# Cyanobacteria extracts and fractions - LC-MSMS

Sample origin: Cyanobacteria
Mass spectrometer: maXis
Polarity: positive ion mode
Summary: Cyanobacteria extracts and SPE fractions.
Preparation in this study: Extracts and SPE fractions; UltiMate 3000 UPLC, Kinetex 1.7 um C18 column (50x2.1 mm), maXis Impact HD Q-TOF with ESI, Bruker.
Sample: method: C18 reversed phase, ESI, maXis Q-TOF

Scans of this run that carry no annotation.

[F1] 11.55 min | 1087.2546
strong (>30%): 521.108 541.119 1017.265 1018.268 1019.263 1020.265
medium (5-30%): 447.085 448.084 467.099 522.111 523.108 542.118 543.119 544.113 595.126 596.126 597.129 615.138 616.143 617.139 1021.263 1022.264

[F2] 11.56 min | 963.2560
strong (>30%): 239.081 299.050 355.061 359.021 429.085
medium (5-30%): 147.043 149.024 167.036 221.069 225.028 240.080 281.040 300.051 301.048 341.006 356.061 357.057 360.018 415.034 416.029 430.083 503.101

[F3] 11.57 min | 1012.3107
strong (>30%): 237.065 299.051 355.061 356.063 359.021 371.093 429.082
medium (5-30%): 223.047 238.065 239.077 281.039 284.998 297.072 300.051 341.008 357.058 360.021 372.094 373.087 430.085 431.081 445.117

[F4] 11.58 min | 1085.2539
strong (>30%): 521.107 541.119 1017.266 1018.267 1019.264 1020.266
medium (5-30%): 447.086 448.085 449.085 467.098 468.100 522.107 523.105 542.119 543.117 595.130 596.126 597.128 615.137 616.137 1021.260 1022.267

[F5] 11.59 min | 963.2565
strong (>30%): 149.023 239.080 281.038 299.050 355.060 359.021 429.082 503.106
medium (5-30%): 167.035 221.068 225.026 300.052 301.049 341.010 356.060 357.061 360.018 415.030 416.029 430.083 431.083 504.107

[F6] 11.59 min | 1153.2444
strong (>30%): 1017.266 1018.268 1019.263 1020.266 1021.268
medium (5-30%): 355.060 357.055 1022.265 1151.271
weak (<5%): 360.024 429.082 521.108

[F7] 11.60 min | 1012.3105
strong (>30%): 237.065 299.051 355.062 356.062 359.020 371.094 429.083
medium (5-30%): 223.048 238.066 239.076 281.038 284.998 300.051 341.009 357.059 360.022 372.095 415.031 430.083 431.082 445.115 503.107

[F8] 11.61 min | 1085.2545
strong (>30%): 521.108 541.119 1017.269 1018.268 1019.268 1020.264
medium (5-30%): 373.065 447.088 448.086 467.100 468.096 469.096 522.109 523.109 542.120 543.117 544.120 595.129 615.143 616.138 1021.267 1022.266

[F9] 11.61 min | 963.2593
strong (>30%): 221.068 225.028 239.081 281.039 299.051 300.051 355.062 356.063 359.021 415.030 429.084
medium (5-30%): 149.023 167.035 240.082 284.999 301.049 341.010 360.020 361.021 416.031 430.085 431.083

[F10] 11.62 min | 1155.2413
strong (>30%): 1017.271 1018.271 1019.265 1020.266 1021.263
medium (5-30%): 1022.265 1152.292 1153.291

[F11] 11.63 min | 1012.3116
strong (>30%): 237.065 299.050 355.062 356.063 359.021 371.094 429.082
medium (5-30%): 223.048 238.066 239.076 281.040 284.998 300.052 341.010 357.061 360.022 372.094 373.088 430.086 431.083 445.115 503.106

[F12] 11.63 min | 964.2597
strong (>30%): 149.024 225.027 239.081 281.039 299.051 300.052 355.062 359.021 429.084
medium (5-30%): 167.035 221.068 284.998 301.048 341.009 356.063 357.058 360.022 361.020 415.031 416.032 430.084 503.105

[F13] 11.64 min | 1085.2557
strong (>30%): 521.107 541.121 1017.268 1018.270 1019.266 1020.265
medium (5-30%): 447.084 467.096 468.096 522.110 523.108 542.123 543.120 544.121 595.128 596.132 597.129 615.141 616.147 617.138 1021.269 1022.265

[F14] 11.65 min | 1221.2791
strong (>30%): 541.120 542.118 615.139 655.132 1151.292 1152.296 1153.289 1154.287 1155.290
medium (5-30%): 285.028 467.098 468.099 469.097 543.121 544.116 581.113 616.142 617.141 656.137 657.128 729.150 1156.281

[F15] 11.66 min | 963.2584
strong (>30%): 149.023 221.068 225.027 239.080 281.039 299.050 355.061 359.020 415.030 429.084
medium (5-30%): 167.034 240.081 285.000 300.051 301.049 341.010 356.063 357.058 360.019 361.017 416.030 430.085

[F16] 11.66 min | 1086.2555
strong (>30%): 521.108 541.118 1017.266 1018.270 1019.267 1020.264
medium (5-30%): 373.065 447.088 467.099 468.096 522.109 523.100 542.119 543.118 595.124 596.132 615.140 616.145 617.138 1021.267 1022.260
weak (<5%): 469.094

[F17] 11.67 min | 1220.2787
strong (>30%): 467.098 541.118 542.120 543.117 615.140 1151.292 1152.289 1153.293 1154.291
medium (5-30%): 285.026 468.097 544.119 581.114 616.142 617.140 655.132 656.136 657.127 729.151 730.154 1155.293 1156.289

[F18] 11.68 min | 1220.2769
strong (>30%): 467.098 541.120 542.119 543.118 615.140 655.134 1151.288 1152.290 1153.288 1154.289
medium (5-30%): 285.025 468.095 469.099 616.139 617.143 656.126 657.125 658.128 729.146 731.157 1155.289 1156.277

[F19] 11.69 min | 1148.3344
strong (>30%): 299.050 355.061 356.062 371.094 429.082
medium (5-30%): 223.047 281.038 284.999 297.071 300.049 341.009 357.060 359.021 360.020 361.018 372.095 373.088 430.086 431.083 445.114 446.115 503.101

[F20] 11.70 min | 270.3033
strong (>30%): 226.238 270.303
medium (5-30%): 102.103 186.204
weak (<5%): 227.236

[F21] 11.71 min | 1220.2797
strong (>30%): 541.118 542.119 543.116 615.141 655.131 1151.291 1152.288 1153.287 1154.293
medium (5-30%): 285.025 467.101 468.100 469.100 544.120 581.113 616.144 617.141 656.132 657.132 729.151 1155.287 1156.288

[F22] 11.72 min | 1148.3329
strong (>30%): 299.051 355.062 356.061 359.021 371.093 429.083
medium (5-30%): 149.022 223.048 225.027 239.080 281.039 284.999 297.072 357.059 360.022 372.094 373.090 430.085 431.082 445.115 446.115 503.107

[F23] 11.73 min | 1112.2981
strong (>30%): 221.068 225.027 239.080 299.051 355.062 359.019 429.083
medium (5-30%): 147.043 149.023 167.034 240.083 281.041 284.997 295.091 300.051 341.009 356.061 357.059 360.019 415.031 430.085 431.080

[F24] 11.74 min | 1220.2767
strong (>30%): 467.096 541.118 542.117 543.118 615.139 655.131 1151.291 1152.287 1153.288 1154.292
medium (5-30%): 211.000 285.026 468.099 544.115 581.108 616.142 617.138 656.133 657.134 729.154 1155.287 1156.287

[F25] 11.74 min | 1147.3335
strong (>30%): 299.050 355.063 356.064 371.093 429.083
medium (5-30%): 223.049 239.080 281.040 284.998 297.068 300.052 341.007 357.059 359.021 360.021 372.093 373.092 415.030 430.081 431.081 445.113 446.116

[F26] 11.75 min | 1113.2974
strong (>30%): 239.081 299.050 355.062 359.020 429.081
medium (5-30%): 149.023 167.035 221.069 225.028 240.082 281.040 284.998 295.090 300.050 301.048 341.009 356.061 357.060 360.021 415.031 430.084 431.081

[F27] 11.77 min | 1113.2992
strong (>30%): 239.080 299.052 355.062 356.062 359.021 429.084
medium (5-30%): 149.023 221.069 225.028 226.027 240.082 281.040 285.000 300.051 341.006 357.057 360.023 361.021 415.030 430.080 431.082 503.105

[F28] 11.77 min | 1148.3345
strong (>30%): 299.051 355.062 356.062 371.094 429.084
medium (5-30%): 223.050 281.041 284.998 297.072 300.052 341.008 357.063 359.020 360.020 372.095 373.085 430.084 431.081 445.116 446.117 447.113 503.103

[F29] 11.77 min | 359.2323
strong (>30%): 359.231
medium (5-30%): 357.194

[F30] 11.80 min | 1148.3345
strong (>30%): 299.051 355.062 356.063 359.020 371.094 429.084
medium (5-30%): 167.035 223.050 239.080 281.039 284.997 297.074 300.053 341.010 357.061 360.020 361.021 372.093 373.086 430.081 431.081 445.114

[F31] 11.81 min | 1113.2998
strong (>30%): 221.068 239.080 299.051 355.061 359.021 429.085
medium (5-30%): 149.023 167.035 225.026 281.038 282.044 284.996 341.012 344.969 356.064 357.062 360.017 361.023 415.033 418.990 430.082 431.082

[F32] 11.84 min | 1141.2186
strong (>30%): 1139.219 1141.224
medium (5-30%): 355.063 359.019 371.089 429.084 1138.244
weak (<5%): 299.052 1137.246

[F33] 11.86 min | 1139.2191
strong (>30%): 1139.220
medium (5-30%): 1137.250
weak (<5%): 240.080 817.989

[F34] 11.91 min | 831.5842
strong (>30%): 553.278 831.582
medium (5-30%): 552.275 554.284 555.291
weak (<5%): 828.689

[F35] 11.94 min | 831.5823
strong (>30%): 553.279 831.583
medium (5-30%): 552.270 554.288
weak (<5%): 555.290

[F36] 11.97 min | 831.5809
strong (>30%): 553.278 831.581
medium (5-30%): 552.272 554.281 555.295
weak (<5%): 760.621

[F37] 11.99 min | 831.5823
strong (>30%): 553.279 831.584
medium (5-30%): 552.271 554.283
weak (<5%): 226.937 555.290

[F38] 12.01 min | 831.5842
strong (>30%): 553.280 831.584
medium (5-30%): 552.272 554.278
weak (<5%): 521.247 829.034 829.678

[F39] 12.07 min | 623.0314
strong (>30%): 540.004 621.450 623.029
medium (5-30%): 287.934 331.942 351.954 393.964 395.955 413.969 415.967 455.985 475.990 477.984 478.980 541.002 558.015 559.025
weak (<5%): 223.046 269.918 411.978 456.983 457.985

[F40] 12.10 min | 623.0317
strong (>30%): 477.985 540.002 623.031
medium (5-30%): 269.926 287.935 291.927 331.947 351.950 352.933 353.951 393.962 413.971 415.969 455.985 475.990 541.007 558.013 621.448
weak (<5%): 292.910 333.943 457.982 559.022

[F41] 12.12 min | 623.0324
strong (>30%): 540.004 558.017 621.448 623.033
medium (5-30%): 289.933 290.914 331.944 351.952 393.964 413.972 415.969 455.982 475.988 477.986 541.005
weak (<5%): 125.968 291.927 311.935 353.949 373.957 457.978 478.988

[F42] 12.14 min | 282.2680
strong (>30%): 240.253
medium (5-30%): 69.036 97.075 130.055 137.107 228.880 241.257 265.007 282.270

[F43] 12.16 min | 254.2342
strong (>30%): 212.220
medium (5-30%): 69.039 99.093 100.082 123.064 123.092 128.119 142.135 193.173 195.153 210.209 212.184 252.219 254.232

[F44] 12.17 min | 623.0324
strong (>30%): 477.985 540.003 623.032
medium (5-30%): 289.932 290.918 331.945 351.951 393.964 413.971 415.967 455.982 475.990 541.005 558.014 621.451
weak (<5%): 269.924 287.937 373.957 457.976 559.016

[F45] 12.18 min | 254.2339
strong (>30%): 212.221
medium (5-30%): 69.036 83.055 95.058 114.102 128.121 156.152 172.063 210.205 213.223 254.234
weak (<5%): 142.134

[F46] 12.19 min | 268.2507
strong (>30%): 226.237
medium (5-30%): 72.050 97.075 100.084 102.101 186.202 227.240 268.250
weak (<5%): 83.056 142.136 224.223

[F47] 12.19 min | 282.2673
strong (>30%): 240.254
medium (5-30%): 83.055 95.057 97.074 109.075 114.100 128.119 238.236 241.256 282.265
weak (<5%): 69.038 86.067 165.147

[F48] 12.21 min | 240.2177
strong (>30%): 198.204
medium (5-30%): 86.067 95.057 100.084 109.077 114.102 128.118 137.110 142.135 197.191 199.207 240.218
weak (<5%): 93.043 146.074 199.081

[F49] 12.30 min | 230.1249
strong (>30%): 107.034 118.943 124.063 148.065 149.061 230.123
medium (5-30%): 100.929 101.936 102.929 116.927 116.946 117.935 119.948 120.941 125.066 128.938 129.946 131.037 150.937 152.931 172.066 189.096

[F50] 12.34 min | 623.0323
strong (>30%): 477.984 540.004 623.032
medium (5-30%): 331.944 351.951 393.964 413.972 415.967 455.982 457.979 475.990 541.007 558.016
weak (<5%): 269.924 287.936 289.933 291.928 353.948

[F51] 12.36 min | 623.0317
strong (>30%): 477.986 540.004 558.015 623.032
medium (5-30%): 289.932 331.945 351.950 393.964 413.970 415.965 455.983 457.980 475.991 541.007
weak (<5%): 269.923 291.927 333.938 353.948 478.986 559.018

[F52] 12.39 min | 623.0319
strong (>30%): 477.986 540.004 623.031
medium (5-30%): 289.932 331.945 351.952 393.964 413.971 415.968 455.984 475.990 541.006 558.015
weak (<5%): 353.949 395.961 457.979

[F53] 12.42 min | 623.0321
strong (>30%): 477.986 540.004 623.032
medium (5-30%): 289.932 331.945 351.951 393.964 413.970 415.967 455.983 457.980 475.990 541.007 558.014
weak (<5%): 269.924 290.917 291.928 333.941 353.947 395.959 478.985

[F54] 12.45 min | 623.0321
strong (>30%): 540.004 623.032
medium (5-30%): 331.944 351.951 393.964 413.971 415.967 455.983 475.989 477.986 541.007 558.016
weak (<5%): 289.931 353.948 457.978
